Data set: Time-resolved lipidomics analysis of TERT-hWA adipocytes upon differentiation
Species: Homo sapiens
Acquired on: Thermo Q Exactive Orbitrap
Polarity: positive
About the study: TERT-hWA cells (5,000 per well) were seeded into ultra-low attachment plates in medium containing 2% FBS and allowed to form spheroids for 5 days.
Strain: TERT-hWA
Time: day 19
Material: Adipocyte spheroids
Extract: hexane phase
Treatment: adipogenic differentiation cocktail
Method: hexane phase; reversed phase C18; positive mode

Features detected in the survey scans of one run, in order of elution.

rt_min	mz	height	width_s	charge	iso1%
6.10	497.259	2.7e5	48	1	33
6.10	560.423	2.6e5	54	1	39
6.10	519.360	1.8e5	54	1	42
6.10	730.246	1.7e5	16	1	64
6.10	532.392	1.4e5	54	-	-
6.10	490.345	1.2e5	51	-	-
6.10	522.312	8.9e4	48	1	37
6.10	364.357	8.5e4	11	-	-
6.10	328.248	2.3e4	30	-	-
6.15	983.566	2.5e5	21	1	61
6.15	962.635	1.5e5	19	1	67
6.15	967.591	9.8e4	19	1	65
6.15	990.667	7.5e4	19	1	71
6.15	508.189	2.7e4	27	-	-
6.15	290.233	2.3e4	37	-	-
6.20	459.268	2.8e4	27	-	-
6.20	346.010	2.5e4	21	-	-
6.24	476.352	1.8e5	8	-	-
6.24	460.784	2.9e4	42	-	-
6.28	368.425	2.1e5	88	-	-
6.28	831.575	4.3e4	59	-	-
6.28	482.325	3.8e4	48	-	-
6.28	528.771	3.0e4	40	-	-
6.28	383.332	2.7e4	13	-	-
6.28	288.254	2.6e4	45	-	-
6.28	285.131	2.5e4	19	-	-
6.28	434.385	2.2e4	21	-	-
6.28	596.759	2.2e4	21	-	-
6.33	578.421	5.9e4	13	1	52
6.37	661.466	7.3e4	21	-	-
6.37	373.140	4.2e4	540	-	-
6.37	684.540	3.6e4	11	-	-
6.37	698.791	2.5e4	32	-	-
6.42	369.429	6.2e4	64	-	-
6.42	656.510	6.2e4	16	-	-
6.42	336.238	2.2e4	32	-	-
6.46	376.060	7.1e4	513	-	-
6.46	295.957	2.5e4	51	-	-
6.46	651.867	2.5e4	35	-	-
6.51	472.319	2.7e5	11	1	39
6.51	590.433	2.4e5	8	-	-
6.51	541.285	2.3e5	8	-	-
6.51	425.305	2.3e5	11	1	26
6.51	576.418	2.1e5	8	-	-
6.51	276.217	3.2e4	77	-	-
6.51	399.347	2.8e4	51	-	-
6.51	640.833	2.0e4	19	-	-
6.55	358.854	9.1e4	569	-	-
6.55	476.374	4.6e4	27	-	-
6.55	280.248	2.2e4	19	-	-
6.59	442.390	4.9e4	11	-	-
6.59	431.316	3.8e4	21	-	-
6.59	552.484	3.3e4	35	-	-
6.59	299.147	3.0e4	88	-	-
6.59	294.228	2.8e4	51	-	-
6.59	368.264	2.4e4	50	-	-
6.64	422.343	6.3e4	13	-	-
6.64	467.400	6.1e4	21	-	-
6.64	492.885	3.8e4	379	-	-
6.64	269.175	3.1e4	104	-	-
6.64	453.299	3.0e4	11	-	-
6.68	404.331	1.3e5	11	-	-
6.68	322.295	2.5e4	29	-	-
6.68	328.248	2.4e4	35	-	-
6.68	270.978	2.2e4	43	-	-
6.73	293.174	3.2e4	145	-	-
6.73	356.353	2.3e4	32	-	-
6.77	326.342	1.5e5	61	1	25
6.77	493.351	1.1e5	32	-	-
6.77	508.458	5.3e4	24	-	-
6.77	377.303	4.4e4	32	-	-
6.77	509.325	3.6e4	29	-	-
6.77	330.264	3.0e4	53	-	-
6.77	496.340	2.5e4	19	-	-
6.82	577.408	8.0e4	16	-	-
6.82	600.487	7.2e4	11	-	-
6.82	251.128	2.8e4	69	-	-
6.82	362.217	2.6e4	29	-	-
6.82	283.190	2.5e4	35	-	-
6.82	348.990	2.2e4	21	-	-
6.86	572.453	8.0e4	13	-	-
6.86	477.356	4.6e4	16	-	-
6.86	499.905	2.8e4	21	-	-
6.86	304.212	2.6e4	61	-	-
6.86	352.248	2.6e4	50	-	-
6.86	281.165	2.2e4	19	-	-
6.90	488.395	1.4e5	32	1	26
6.90	516.427	1.3e5	35	1	33
6.90	513.322	6.0e4	13	-	-
6.90	464.431	5.5e4	40	-	-
6.90	373.070	3.2e4	341	-	-
6.90	439.872	2.6e4	37	-	-
6.90	284.222	2.6e4	24	-	-
6.95	364.234	2.5e4	19	-	-
6.95	285.243	2.5e4	32	-	-
6.99	580.229	1.0e5	29	1	48
6.99	467.314	8.6e4	35	1	32
6.99	640.195	8.5e4	11	-	-
6.99	483.289	2.9e4	19	-	-
6.99	280.175	2.6e4	11	-	-
